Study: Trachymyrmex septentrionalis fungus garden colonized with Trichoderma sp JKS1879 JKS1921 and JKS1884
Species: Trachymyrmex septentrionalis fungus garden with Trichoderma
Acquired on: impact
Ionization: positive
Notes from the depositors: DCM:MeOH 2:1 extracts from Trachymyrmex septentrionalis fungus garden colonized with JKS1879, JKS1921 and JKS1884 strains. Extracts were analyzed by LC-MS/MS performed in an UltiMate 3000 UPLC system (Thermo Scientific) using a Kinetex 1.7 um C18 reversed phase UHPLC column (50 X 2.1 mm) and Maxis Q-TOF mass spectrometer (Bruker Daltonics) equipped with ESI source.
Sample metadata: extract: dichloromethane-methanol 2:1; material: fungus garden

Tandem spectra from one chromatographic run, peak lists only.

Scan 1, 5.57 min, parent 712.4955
269.186 ... 100 / 340.222 ... 79 / 184.075 ... 65 / 425.273 ... 49 / 212.166 ... 41 / 354.237 ... 29 / 482.295 ... 28 / 341.182 ... 27 / 270.192 ... 22 / 439.289 ... 16

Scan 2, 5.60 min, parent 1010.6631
439.290 ... 100 / 553.333 ... 65 / 737.456 ... 62 / 652.403 ... 60 / 354.238 ... 55 / 515.261 ... 28 / 738.459 ... 27 / 440.293 ... 26 / 453.306 ... 26 / 794.477 ... 24

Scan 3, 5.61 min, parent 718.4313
300.191 ... 100 / 355.197 ... 81 / 440.250 ... 58 / 270.146 ... 46 / 197.130 ... 32 / 169.136 ... 23 / 653.361 ... 22 / 301.196 ... 17 / 356.201 ... 15 / 441.251 ... 15

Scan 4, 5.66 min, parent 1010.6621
723.440 ... 100 / 638.386 ... 91 / 453.306 ... 90 / 780.462 ... 55 / 368.253 ... 46 / 724.443 ... 41 / 893.547 ... 40 / 567.349 ... 37 / 639.390 ... 32 / 425.275 ... 28

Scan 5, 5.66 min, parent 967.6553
963.575 ... 100 / 964.577 ... 77 / 453.307 ... 33 / 368.253 ... 25 / 965.581 ... 21 / 567.348 ... 15 / 666.419 ... 12 / 737.457 ... 12 / 454.308 ... 9 / 962.571 ... 7

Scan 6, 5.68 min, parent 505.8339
269.186 ... 100 / 212.166 ... 83 / 184.171 ... 26 / 271.140 ... 22 / 328.162 ... 21 / 368.252 ... 20 / 340.221 ... 19 / 270.191 ... 16 / 243.110 ... 15 / 118.127 ... 13

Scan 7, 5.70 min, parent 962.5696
962.570 ... 100 / 355.197 ... 55 / 440.248 ... 47 / 755.464 ... 26 / 270.145 ... 23 / 653.361 ... 18 / 738.415 ... 16 / 441.252 ... 15 / 282.180 ... 14 / 453.305 ... 11

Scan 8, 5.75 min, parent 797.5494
368.253 ... 100 / 453.307 ... 72 / 269.186 ... 61 / 340.259 ... 35 / 212.166 ... 27 / 567.349 ... 24 / 369.257 ... 20 / 454.311 ... 20 / 510.326 ... 11 / 270.189 ... 11

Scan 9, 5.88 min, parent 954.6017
374.206 ... 100 / 296.196 ... 81 / 355.197 ... 69 / 440.249 ... 66 / 282.180 ... 60 / 669.395 ... 60 / 494.330 ... 32 / 388.221 ... 31 / 409.279 ... 30 / 738.416 ... 28

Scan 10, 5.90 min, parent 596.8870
269.186 ... 100 / 368.251 ... 85 / 212.166 ... 51 / 453.305 ... 39 / 340.257 ... 37 / 299.171 ... 29 / 229.191 ... 22 / 512.280 ... 22 / 270.188 ... 17 / 214.120 ... 17

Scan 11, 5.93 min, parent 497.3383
269.185 ... 100 / 212.165 ... 81 / 214.120 ... 46 / 368.251 ... 39 / 313.185 ... 29 / 184.170 ... 28 / 340.259 ... 20 / 299.172 ... 20 / 213.164 ... 17 / 271.177 ... 16

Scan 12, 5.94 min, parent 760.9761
355.197 ... 100 / 650.386 ... 42 / 468.280 ... 41 / 282.181 ... 36 / 270.145 ... 36 / 753.451 ... 28 / 537.301 ... 27 / 651.388 ... 23 / 356.201 ... 21 / 555.313 ... 20
